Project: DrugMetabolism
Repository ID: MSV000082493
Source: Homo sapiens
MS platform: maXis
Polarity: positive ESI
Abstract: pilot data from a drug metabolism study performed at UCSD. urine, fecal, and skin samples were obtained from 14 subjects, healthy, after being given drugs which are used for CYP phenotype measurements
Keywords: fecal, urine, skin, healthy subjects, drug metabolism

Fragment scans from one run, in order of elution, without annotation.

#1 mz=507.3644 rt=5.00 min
[
> 505.3497 100
> 507.3636 93
> 339.2518 25
> 504.3187 15
> 428.1956 14
> 461.2439 14
> 319.2559 11
> 169.0880 11
> 340.2685 10
> 338.1930 9
> 383.3356 9
> 137.1313 9
> 153.1261 9
> 391.8116 9
> 401.3224 9
> 179.0838 8
> 505.2060 8
> 185.1315 8
> 255.1239 8
> 331.0920 7
> 273.1800 7
> 341.2404 7
> 438.8172 7
> 397.1903 7
> 405.2491 7
> 460.3558 7
> 463.4016 7
> 491.3780 7
> 190.9240 7
> 411.2462 7
> 471.3402 7
> 505.4236 7
> 243.1709 6
> 427.3469 6
> 273.2133 6
> 121.0986 6
]

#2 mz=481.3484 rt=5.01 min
[
> 481.3501 100
> 479.3439 9
> 465.3733 8
> 436.4499 7
> 275.2391 7
> 385.2960 7
> 181.9922 7
> 161.1302 6
> 289.2553 6
> 407.3562 6
> 412.7857 5
> 153.1606 5
> 292.2347 5
> 221.9503 5
> 347.9160 5
> 429.3366 5
> 438.2704 5
> 478.3174 5
> 467.3636 5
> 345.7688 5
> 447.3710 4
> 123.0413 4
> 265.1765 4
> 313.2989 4
> 271.2472 4
> 339.2119 4
> 436.3739 4
> 387.3215 4
> 332.1354 4
> 195.1757 3
> 449.3604 3
> 221.1878 3
> 281.1318 3
> 423.7038 3
> 443.3141 3
> 309.2270 3
]

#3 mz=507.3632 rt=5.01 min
[
> 507.3642 100
> 339.2497 38
> 505.3639 29
> 504.4166 13
> 309.8714 12
> 283.1426 11
> 367.2542 10
> 80.9531 10
> 491.4030 10
> 263.9620 9
> 227.1260 9
> 345.9885 9
> 287.2158 9
> 247.0142 8
> 367.2944 8
> 373.7661 8
> 458.1990 8
> 298.9385 8
> 148.9353 7
> 203.1092 7
> 333.1936 7
> 198.0571 7
> 246.1729 7
> 492.3845 7
> 125.0603 7
> 391.1989 7
> 473.3628 7
> 468.3647 6
> 472.3679 6
> 482.3042 6
> 135.1159 6
> 186.0274 6
> 286.1397 6
> 433.3186 6
> 438.9920 6
> 307.2696 6
]

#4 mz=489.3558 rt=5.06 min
[
> 489.3496 100
> 487.3405 40
> 473.3555 15
> 281.2542 14
> 83.0872 13
> 171.1382 11
> 486.3249 10
> 487.3817 10
> 487.1060 10
> 310.1750 9
> 299.2617 9
> 377.2704 8
> 245.2204 8
> 378.2768 8
> 457.3694 7
> 189.1627 7
> 282.2591 7
> 392.3562 7
> 105.0721 7
> 161.1344 7
> 357.2757 7
> 297.2601 6
> 389.3090 6
> 314.8062 6
> 253.2589 6
> 375.2703 6
> 339.2297 6
> 399.2071 6
> 451.3012 6
> 456.3495 6
> 120.9573 5
> 247.1298 5
> 487.2841 5
> 471.3385 5
> 211.0998 5
> 347.2975 5
]

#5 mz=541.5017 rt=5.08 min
[
> 383.3273 100
> 181.1239 96
> 279.2391 92
> 507.3260 87
> 211.0039 65
> 485.3301 65
> 523.3412 65
> 217.1617 63
> 404.9016 63
> 331.3046 62
> 509.3068 62
> 239.0954 60
> 256.8938 60
> 466.7858 60
> 504.4634 60
> 389.3003 58
> 507.2815 58
> 191.1326 56
> 231.2128 56
> 520.2948 56
> 328.0707 52
> 202.1300 50
> 429.2923 50
> 497.2541 50
> 517.2803 50
> 517.8731 48
> 333.2981 46
> 419.2475 46
> 529.0775 46
> 539.3822 46
> 393.1845 44
> 450.2474 44
> 500.3622 44
> 525.4577 44
> 539.4272 44
> 223.1360 40
]

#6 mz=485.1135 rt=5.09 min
[
> 485.1091 100
> 299.2614 49
> 155.0795 27
> 245.2267 27
> 281.2464 24
> 127.1101 23
> 263.2222 23
> 135.1190 21
> 133.1048 21
> 109.1033 20
> 205.1611 19
> 213.7614 19
> 139.1159 18
> 448.1980 18
> 249.1690 17
> 219.2119 16
> 183.1378 16
> 123.0830 15
> 133.9817 15
> 269.1223 15
> 400.3463 15
> 185.1294 15
> 323.2311 14
> 279.2379 14
> 296.1117 14
> 373.1166 14
> 431.3377 14
> 229.0303 13
> 261.2214 13
> 415.3542 13
> 189.1319 12
> 320.8602 12
> 302.0619 12
> 444.2632 12
> 358.9726 11
> 444.1059 11
]

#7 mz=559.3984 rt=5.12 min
[
> 559.3936 100
> 557.3781 59
> 543.4037 15
> 249.2215 13
> 315.1602 11
> 211.0263 10
> 260.8264 10
> 523.4092 9
> 454.2072 9
> 476.2591 9
> 345.2780 9
> 521.4050 9
> 429.1951 9
> 373.1876 8
> 525.1604 8
> 475.5085 8
> 375.1749 8
> 419.8368 8
> 337.2370 7
> 421.2687 7
> 522.3031 7
> 523.0710 7
> 539.4292 7
> 470.0566 7
> 344.1050 7
> 525.3976 6
> 556.4051 6
> 263.2436 6
> 321.0479 6
> 353.1339 6
> 361.1095 6
> 405.1576 6
> 477.2366 6
> 525.0259 6
> 527.4149 6
> 557.4333 6
]

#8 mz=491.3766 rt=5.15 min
[
> 489.3509 100
> 491.3695 38
> 457.3802 25
> 475.3772 19
> 331.2617 18
> 429.3773 16
> 310.2318 15
> 473.3595 14
> 437.3577 11
> 475.3294 9
> 287.1959 9
> 459.3818 9
> 121.0986 9
> 156.1115 9
> 448.9757 8
> 249.2573 8
> 347.2992 8
> 377.2801 8
> 223.1694 8
> 124.1217 8
> 209.1561 8
> 327.2566 8
> 403.7589 7
> 457.3354 7
> 123.1149 7
> 170.9977 7
> 432.3743 7
> 355.2923 7
> 439.3672 7
> 285.9469 7
> 319.2403 7
> 373.2215 6
> 432.1196 6
> 293.2540 6
> 343.2641 6
> 378.6541 6
]

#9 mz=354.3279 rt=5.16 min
[
> 331.3011 100
> 313.2933 38
> 332.3102 37
> 77.0073 28
> 131.0923 22
> 117.0737 20
> 338.3409 17
> 352.3295 13
> 111.0626 12
> 113.0793 12
> 335.2983 12
> 157.0246 11
> 163.1491 10
> 95.0153 10
> 135.0517 10
> 352.2792 9
> 85.1038 9
> 304.3053 8
> 177.1630 8
> 321.3107 8
> 129.0765 8
> 191.1940 8
> 226.2194 8
> 185.0098 7
> 226.9519 7
> 127.1500 7
> 139.1536 7
> 147.0872 7
> 101.0402 7
> 142.1209 7
> 205.1647 7
> 317.2804 7
> 349.1830 7
> 157.0963 6
> 163.1058 6
> 336.2879 6
]

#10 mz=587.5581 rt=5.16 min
[
> 587.5516 100
> 125.0944 12
> 183.1245 10
> 191.1058 10
> 530.4601 10
> 299.1365 10
> 553.3491 10
> 585.4161 10
> 276.1561 9
> 570.5494 9
> 135.0786 9
> 586.0353 9
> 376.3082 8
> 277.2184 8
> 460.3564 8
> 547.2882 8
> 377.3320 7
> 554.4356 7
> 300.1420 7
> 319.7247 7
> 535.1414 7
> 233.1060 6
> 533.4067 6
> 548.3674 6
> 566.8632 6
> 312.2209 6
> 320.8647 6
> 548.1962 6
> 301.8492 6
> 342.9111 6
> 478.9114 6
> 517.3556 6
> 310.2425 5
> 267.0489 5
> 303.1811 5
> 384.1939 5
]

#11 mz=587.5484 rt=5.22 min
[
> 587.5473 100
> 522.4362 13
> 387.2363 9
> 548.4526 9
> 585.3885 8
> 573.4830 7
> 328.1245 7
> 553.3282 7
> 415.1542 6
> 159.1218 6
> 284.0475 6
> 292.0861 6
> 437.3334 6
> 111.1174 6
> 419.3282 6
> 563.3055 6
> 257.2186 5
> 567.2261 5
> 222.1508 5
> 504.2760 5
> 269.1429 5
> 137.0589 5
> 143.0680 5
> 139.8416 5
> 363.2937 5
> 386.1546 5
> 265.1729 4
> 269.2178 4
> 354.2714 4
> 511.2308 4
> 252.0964 4
> 389.2771 4
> 249.1813 4
> 286.0455 4
> 459.3333 4
> 547.3756 4
]

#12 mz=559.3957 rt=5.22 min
[
> 559.3950 100
> 557.3875 27
> 339.2592 12
> 332.1228 9
> 175.1075 8
> 338.1658 8
> 410.8728 8
> 345.1200 8
> 432.3231 7
> 226.9500 7
> 252.9171 7
> 459.1818 7
> 540.4670 7
> 139.0763 6
> 557.5327 6
> 246.1801 6
> 507.2293 6
> 267.8421 6
> 425.3616 6
> 193.1233 6
> 283.2323 6
> 339.1974 6
> 522.4138 6
> 539.4081 6
> 361.2867 5
> 486.7883 5
> 212.9927 5
> 494.1106 5
> 210.9837 5
> 291.1387 5
> 324.2278 5
> 325.2393 5
> 358.9777 5
> 433.2448 5
> 519.2922 5
> 540.2911 5
]

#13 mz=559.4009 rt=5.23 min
[
> 559.3940 100
> 557.3832 40
> 339.2422 30
> 121.1008 20
> 557.4474 18
> 331.1688 17
> 263.2443 16
> 520.2859 16
> 208.1731 15
> 288.8964 15
> 192.9792 15
> 516.3289 15
> 305.2246 14
> 477.2347 14
> 253.1906 14
> 280.1872 14
> 403.2032 14
> 177.0831 12
> 337.2392 12
> 487.0424 12
> 515.4003 12
> 517.0703 12
> 556.2233 12
> 556.3655 12
> 523.3475 12
> 557.5182 12
> 97.0646 12
> 271.2062 12
> 538.3965 12
> 280.0878 11
> 417.1326 11
> 521.4282 11
> 527.3291 11
> 222.1270 11
> 420.3536 11
> 113.0952 11
]

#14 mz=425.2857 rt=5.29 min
[
> 425.2845 100
> 251.2362 7
> 407.3503 7
> 135.1077 5
> 221.1956 5
> 405.3228 5
> 406.3384 4
> 121.1021 4
> 261.2128 4
> 363.3300 3
> 281.1414 3
> 423.3403 3
> 209.1226 3
> 377.3399 3
> 128.0396 3
> 295.1218 3
> 423.1674 2
> 264.9919 2
> 350.4225 2
> 409.3701 2
]

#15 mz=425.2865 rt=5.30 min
[
> 425.2880 100
> 321.2694 12
> 290.2523 11
> 405.3348 10
> 369.2527 9
> 349.2417 9
> 135.0828 8
> 181.1253 8
> 389.3093 8
> 423.1415 8
> 370.3093 8
> 364.1482 8
> 303.8307 7
> 363.7670 7
> 401.7812 7
> 343.3346 6
> 387.3244 6
> 359.3230 6
> 147.0758 5
> 261.2213 5
> 259.0350 5
> 263.2095 5
]

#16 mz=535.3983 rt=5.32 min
[
> 535.3983 100
> 533.3760 46
> 339.2489 37
> 340.2521 30
> 391.3553 18
> 379.2729 14
> 521.4357 13
> 519.4266 12
> 283.1847 12
> 111.1162 11
> 281.2987 11
> 482.3710 10
> 503.4051 9
> 169.1221 9
> 179.1825 9
> 433.3298 8
> 150.0986 8
> 301.2094 7
> 147.0956 7
> 223.1734 7
> 270.1776 7
> 387.3144 7
> 475.7382 7
> 485.3850 7
> 148.9949 7
> 209.1497 7
> 409.1513 7
> 480.2396 7
> 133.1007 7
> 178.1193 7
> 334.8430 7
> 175.1534 7
> 465.3703 7
> 217.1573 6
> 274.8827 6
> 331.2596 6
]

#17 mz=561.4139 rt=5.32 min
[
> 561.4137 100
> 559.3926 48
> 559.5113 23
> 282.2746 20
> 310.3126 18
> 337.2357 17
> 299.3077 16
> 558.3831 11
> 219.1531 11
> 527.4190 11
> 273.2535 10
> 543.4196 10
> 150.0880 10
> 225.1810 10
> 343.3087 8
> 90.9784 8
> 289.9063 8
> 338.2357 8
> 554.4868 8
> 247.1665 7
> 333.2755 7
> 280.9010 7
> 283.2857 7
> 223.1732 7
> 493.3947 7
> 241.1934 7
> 338.1101 7
> 449.9283 7
> 158.9826 6
> 263.2405 6
> 346.7398 6
> 433.3662 6
> 496.2026 6
> 544.4066 6
> 337.1940 6
> 390.7485 6
]

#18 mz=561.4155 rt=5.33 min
[
> 561.4130 100
> 559.3885 20
> 337.2336 9
> 385.2849 7
> 559.5256 7
> 440.2384 5
> 155.0661 5
> 483.3891 5
> 203.0177 4
> 498.2756 4
> 499.2297 4
> 503.2692 4
> 523.3094 4
> 184.8869 4
> 187.1481 4
> 245.1520 4
> 543.2963 4
> 477.2620 4
> 153.0272 4
> 338.2372 4
> 206.8868 3
> 299.2992 3
> 310.3077 3
> 507.3015 3
> 521.2788 3
> 525.3522 3
> 558.3956 3
> 207.1796 3
> 264.1098 3
> 330.1730 3
> 409.1648 3
> 518.2855 3
> 522.5190 3
> 524.3303 3
> 349.2061 3
> 558.5182 3
]

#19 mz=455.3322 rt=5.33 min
[
> 455.3319 100
> 391.3518 11
> 99.0794 10
> 401.3337 8
> 148.1314 8
> 165.1666 7
> 363.2354 7
> 80.9515 6
> 388.2402 6
> 440.3825 6
> 394.0006 6
> 211.0929 5
> 246.9714 5
> 395.3666 5
> 179.1445 5
> 438.3557 5
> 318.2798 4
> 389.3215 4
> 389.7676 4
> 239.1153 4
> 380.9955 4
]

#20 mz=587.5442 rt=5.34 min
[
> 587.5510 100
> 463.3316 7
> 553.3792 6
> 585.3794 6
> 389.1937 6
> 459.2762 6
> 442.7345 6
> 157.0273 6
> 227.0332 6
> 275.1252 6
> 542.3054 6
> 509.2825 5
> 585.4254 5
> 428.2014 5
> 533.4572 5
> 543.4388 5
> 551.3271 5
> 584.5457 5
> 299.2244 4
> 526.4345 4
> 532.2883 4
> 546.2866 4
> 361.0106 4
> 297.1307 4
> 383.2437 4
> 503.1957 4
> 567.5186 4
> 224.1240 4
> 256.8205 4
> 431.3324 4
> 547.2991 4
> 292.0837 4
> 419.7460 4
> 584.3604 4
> 280.0945 3
> 398.3048 3
]

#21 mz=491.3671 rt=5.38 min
[
> 491.3711 100
> 489.3586 28
> 357.2830 10
> 268.1398 8
> 209.1166 8
> 439.3520 7
> 457.3824 7
> 475.3850 7
> 223.1585 6
> 488.9586 6
> 80.9472 6
> 303.2176 5
> 127.0787 5
> 155.1460 5
> 79.0558 5
> 353.2715 5
> 363.3471 5
> 455.3037 5
> 305.2540 5
> 359.2751 5
> 143.0688 5
> 229.1964 5
> 415.3594 5
> 449.7917 5
> 123.1116 4
> 193.1208 4
> 319.2639 4
> 458.3708 4
> 146.0375 4
> 301.2099 4
> 247.1640 4
> 417.2116 4
> 347.2390 4
> 223.0771 4
> 268.1024 4
> 324.1904 4
]

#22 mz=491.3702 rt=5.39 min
[
> 491.3715 100
> 489.3532 18
> 81.0707 7
> 268.1364 4
> 209.1146 4
> 269.1459 3
> 337.9012 3
> 439.3536 3
> 474.3235 3
> 143.1112 3
> 457.3596 3
> 477.3925 2
> 219.1714 2
> 489.2486 2
> 263.1599 2
> 336.1517 2
> 441.3706 2
> 212.0722 2
> 135.1102 2
> 430.4839 2
> 240.0237 2
> 245.1892 2
> 325.2111 2
> 488.2629 2
> 475.3700 2
> 303.2276 2
> 321.2321 2
> 343.2626 2
> 202.8777 2
> 233.2258 2
> 391.3519 2
> 440.3640 2
> 185.1362 2
> 267.1326 2
> 215.1366 1
> 435.1964 1
]

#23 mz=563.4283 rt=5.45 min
[
> 563.4275 100
> 339.2509 51
> 561.4124 21
> 340.2574 7
> 247.1641 6
> 281.1696 4
> 282.2813 3
> 560.4061 3
> 310.3157 3
> 299.3039 2
> 340.2186 2
> 327.3416 2
> 309.3257 1
> 248.1711 1
> 337.2300 1
> 560.3605 1
> 341.2581 1
> 519.2620 1
]

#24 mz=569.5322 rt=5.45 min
[
> 569.5336 100
> 549.4493 30
> 566.5615 17
> 567.3975 17
> 281.2958 15
> 531.4382 15
> 311.3186 13
> 328.3434 12
> 552.5250 11
> 495.4206 11
> 551.5096 10
> 175.0938 10
> 185.0446 10
> 142.0949 9
> 161.1346 9
> 282.2793 9
> 531.3029 9
> 300.3131 9
> 374.7482 9
> 157.0874 8
> 418.3646 8
> 512.3611 8
> 514.4495 8
> 81.0710 8
> 557.5179 8
> 312.3191 7
> 299.2408 7
> 413.3262 7
> 548.2983 7
> 567.5764 7
> 257.2257 7
> 341.2151 7
> 401.2669 7
> 408.7690 7
> 521.7697 7
> 536.3632 7
]

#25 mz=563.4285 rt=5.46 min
[
> 563.4280 100
> 339.2500 67
> 561.4120 11
> 340.2532 11
> 247.1669 7
> 310.3057 4
> 282.2736 3
> 309.3256 2
> 281.2955 2
> 341.2593 2
> 311.3143 2
> 299.3059 2
> 525.3053 1
]

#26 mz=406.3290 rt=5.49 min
[
> 406.3300 100
> 360.3183 22
> 361.3335 13
> 249.2617 11
> 83.0847 9
> 111.1145 9
> 80.9492 9
> 364.2900 6
> 200.1155 5
> 266.2112 4
]

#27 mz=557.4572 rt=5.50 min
[
> 557.4546 100
> 279.2344 24
> 277.1382 23
> 373.0973 15
> 95.0854 13
> 231.2080 13
> 431.2954 13
> 281.2487 13
> 539.4396 13
> 245.1594 12
> 301.2129 11
> 449.3590 11
> 323.2891 10
> 381.2527 10
> 555.3715 9
> 317.2487 9
> 522.4328 9
> 554.5196 9
> 555.2250 9
> 519.3501 9
> 524.3378 9
> 454.3845 9
> 310.1402 9
> 199.1517 8
> 240.1832 8
> 159.0128 8
> 196.8653 8
> 379.2972 8
> 518.3268 8
> 538.3925 8
> 415.3766 8
> 465.1038 8
> 153.1247 8
> 374.2147 8
> 281.0476 7
> 317.1994 7
]

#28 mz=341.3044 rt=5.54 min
[
> 341.3094 100
> 137.1335 10
> 97.1033 9
> 339.3610 8
> 209.0835 7
> 187.0766 6
> 263.1277 6
> 267.2638 6
> 95.0869 5
> 285.2788 4
> 163.0763 4
]

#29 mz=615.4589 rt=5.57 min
[
> 615.4575 100
> 613.4421 21
> 337.2350 9
> 245.2246 5
> 339.2536 4
> 381.2997 4
> 613.3687 4
> 474.3618 4
> 334.2133 4
> 334.2411 4
> 343.2957 4
> 155.1001 3
> 255.9773 3
> 284.0896 3
> 339.1095 3
> 225.0577 3
> 280.2450 3
> 567.4410 3
> 597.4404 3
> 571.4512 3
> 576.4711 3
> 255.0836 3
> 292.2398 3
> 309.1081 3
> 376.0824 3
> 572.4930 3
> 180.9968 3
> 531.3135 3
> 540.1113 3
> 525.0233 3
> 404.2050 3
> 415.2116 3
> 445.3311 3
> 447.3689 3
> 557.4429 3
> 260.1049 3
]

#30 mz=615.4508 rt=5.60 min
[
> 613.4478 100
> 335.2142 44
> 450.2339 27
> 263.2350 25
> 299.2577 22
> 473.3678 21
> 315.2462 19
> 82.9523 19
> 308.1578 19
> 278.7125 18
> 346.2469 18
> 159.0990 17
> 316.1901 17
> 577.4620 17
> 474.3638 15
> 355.8484 15
> 375.2456 15
> 254.1017 14
> 295.9461 14
> 585.1911 14
> 515.3146 14
> 295.2247 14
> 346.1606 14
> 426.1152 13
> 440.1837 13
> 101.0604 13
> 438.3663 13
> 551.2097 13
> 597.4358 13
> 284.8909 12
> 322.2437 12
> 455.4059 12
> 221.2766 12
> 441.3305 12
> 453.3561 12
> 271.0696 11
]

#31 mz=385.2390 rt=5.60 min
[
> 385.2370 100
> 338.3443 30
> 287.1220 15
> 383.3448 12
> 99.0858 8
> 95.0880 8
> 193.1185 7
> 383.3245 7
> 130.9756 7
> 302.2958 5
> 323.1414 5
> 363.1842 5
> 383.2820 4
]

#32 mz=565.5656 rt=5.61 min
[
> 563.4219 100
> 310.3088 79
> 565.5640 69
> 339.2512 56
> 282.2751 38
> 327.3351 30
> 549.4602 27
> 281.2890 26
> 309.3243 20
> 513.4269 19
> 524.4047 17
> 409.2797 16
> 563.3657 16
> 199.0247 14
> 521.3246 13
> 342.2675 13
> 523.2410 12
> 302.3030 11
> 309.2860 11
> 389.3353 11
> 550.4622 11
> 499.3526 10
> 300.3112 10
> 187.0016 9
> 321.1209 9
> 471.1992 9
> 481.3345 9
> 182.9766 9
> 335.1365 9
> 519.3299 9
> 484.1661 9
> 547.4364 9
> 199.1476 9
> 206.8890 9
> 299.3085 8
> 303.2053 8
]

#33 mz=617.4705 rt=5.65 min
[
> 615.4573 100
> 617.4731 79
> 540.0051 26
> 393.9670 14
> 475.9973 11
> 299.2567 8
> 337.2460 7
> 558.0151 6
> 331.9549 6
> 123.1171 5
> 226.9753 5
> 333.9345 5
> 300.2586 5
> 299.1425 4
> 351.9557 4
> 123.0850 4
> 599.4709 4
> 252.9317 4
> 195.0128 4
> 581.3751 4
> 133.1004 4
> 244.9256 4
> 615.2372 4
> 614.4527 4
> 338.2350 4
> 267.9361 4
> 579.4962 3
> 247.0334 3
> 243.8612 3
> 455.9816 3
> 335.2168 3
> 414.9750 3
> 490.3174 3
> 228.9117 3
> 229.8982 3
> 244.0645 3
]

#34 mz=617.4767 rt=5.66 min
[
> 617.4724 100
> 615.4590 85
> 337.2359 17
> 540.0074 11
> 614.4476 10
> 299.2562 7
> 300.2629 5
> 615.2526 4
> 248.9145 4
> 269.9342 4
> 570.3516 3
> 338.2431 3
> 477.9841 3
> 246.9201 3
> 558.0200 3
> 333.2084 3
> 475.3424 3
> 615.3869 3
> 538.8849 2
> 290.0078 2
> 335.2239 2
> 170.9630 2
> 231.9135 2
> 331.9522 2
> 267.9409 2
> 341.2500 2
> 394.0286 2
> 450.3647 2
> 525.8265 2
> 534.9030 2
> 321.2305 2
> 501.8572 2
> 284.0267 2
> 339.2553 2
> 80.9491 2
> 205.9393 2
]

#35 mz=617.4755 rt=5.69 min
[
> 617.4730 100
> 615.4574 79
> 540.0074 15
> 337.2388 8
> 393.9704 8
> 614.4388 6
> 335.2156 5
> 331.9467 4
> 558.0178 4
> 329.9611 4
> 291.9445 3
> 477.9935 3
> 339.2483 3
> 289.9353 3
> 581.4255 3
> 491.3812 3
> 541.0026 3
> 595.3635 3
> 395.9668 2
> 340.2427 2
> 602.4812 2
> 267.9382 2
> 580.3770 2
> 614.3936 2
> 247.9892 2
> 475.9936 2
> 586.4211 2
> 230.9843 2
> 333.9603 2
> 338.2355 2
> 387.3365 2
> 195.1006 2
> 599.5103 2
> 419.2614 2
> 425.7331 2
> 478.9903 2
]

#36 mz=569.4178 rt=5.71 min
[
> 569.4177 100
> 283.2810 21
> 300.2636 21
> 566.5669 19
> 311.2969 19
> 281.2477 17
> 428.2820 15
> 567.4008 14
> 310.3065 11
> 299.2536 11
> 133.0959 10
> 566.6115 10
> 567.6230 10
> 254.2622 10
> 300.3065 10
> 361.0193 10
> 312.3203 9
> 245.2316 9
> 135.0412 9
> 525.9164 9
> 191.0301 9
> 280.0631 9
> 496.3583 9
> 263.2327 8
> 127.0773 7
> 311.3643 7
> 328.3471 7
> 391.3679 7
> 513.4359 7
> 531.2965 7
> 282.3000 7
> 551.4671 7
> 139.1082 7
> 157.0885 7
> 514.3568 7
> 81.0694 7
]

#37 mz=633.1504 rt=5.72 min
[
> 633.1507 100
> 373.1032 13
> 631.4575 11
> 447.1206 5
> 371.1024 5
> 357.0711 3
> 372.1040 3
> 287.0103 3
> 361.3176 2
> 297.0809 2
> 355.0700 2
> 338.1738 2
> 565.1718 2
> 225.0550 2
> 629.4714 2
> 631.3792 2
> 224.0665 2
> 223.0556 2
> 546.9839 2
> 613.8354 2
> 359.0187 2
> 374.0925 2
> 615.4945 2
> 513.3462 2
> 517.3173 2
> 588.4950 2
> 341.0293 2
> 615.4452 2
> 222.9151 2
> 356.0905 2
> 375.1168 2
> 609.2323 2
> 320.9957 2
> 630.3503 2
> 267.9964 2
> 618.8349 2
]

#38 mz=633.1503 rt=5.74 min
[
> 633.1494 100
> 631.4497 10
> 331.1058 9
> 223.0623 8
> 373.0996 8
> 357.0638 7
> 371.1089 7
> 630.2311 7
> 287.0085 5
> 630.4609 5
> 375.0861 5
> 561.3018 5
> 211.1469 5
> 151.0367 4
> 185.0073 4
> 329.2348 4
> 614.4375 4
> 247.0947 4
> 374.0970 4
> 293.1337 3
> 297.0844 3
> 425.3521 3
> 353.2211 3
> 447.1634 3
> 372.1269 3
> 444.3586 3
> 615.4771 3
> 630.3870 3
> 429.3685 3
> 430.0959 3
> 225.0789 3
> 307.1034 3
> 355.0677 3
> 602.8796 3
> 193.0150 3
]

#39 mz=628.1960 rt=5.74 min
[
> 331.1071 100
> 355.0688 72
> 371.1007 58
> 343.0975 55
> 356.0722 50
> 223.0639 41
> 281.0545 40
> 207.0343 34
> 299.0615 33
> 372.0950 32
> 344.1085 29
> 446.1245 24
> 285.0109 22
> 357.0626 22
> 341.0190 21
> 161.1290 20
> 297.0781 20
> 429.0934 20
> 226.0449 19
> 445.1335 19
> 121.0148 17
> 332.1101 17
> 268.9766 15
> 593.4023 14
> 225.0593 13
> 625.3762 13
> 281.2433 13
> 360.0265 13
> 359.0265 12
> 625.4322 12
> 210.0114 11
> 300.1552 11
> 344.2030 11
> 473.2162 11
> 224.0623 11
> 293.2699 11
]

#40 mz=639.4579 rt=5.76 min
[
> 639.4570 100
> 361.2342 18
> 353.2797 15
> 359.2162 10
> 637.4360 7
> 637.5070 5
> 362.2306 5
> 605.2328 4
> 323.0966 3
> 621.4489 3
> 343.2248 3
> 363.2327 3
> 636.5017 3
> 476.3661 2
> 337.1209 2
> 306.1070 2
> 570.1669 2
> 299.1437 2
> 111.1204 2
> 225.1119 2
> 360.2159 2
> 490.1031 2
> 311.0353 2
> 171.1006 2
> 212.0925 2
> 409.3036 2
> 233.0777 2
> 382.1757 2
> 153.0007 2
> 220.2165 2
> 299.1977 2
> 237.1810 2
> 132.8494 2
> 375.1926 2
> 479.2699 2
> 584.3207 2
]
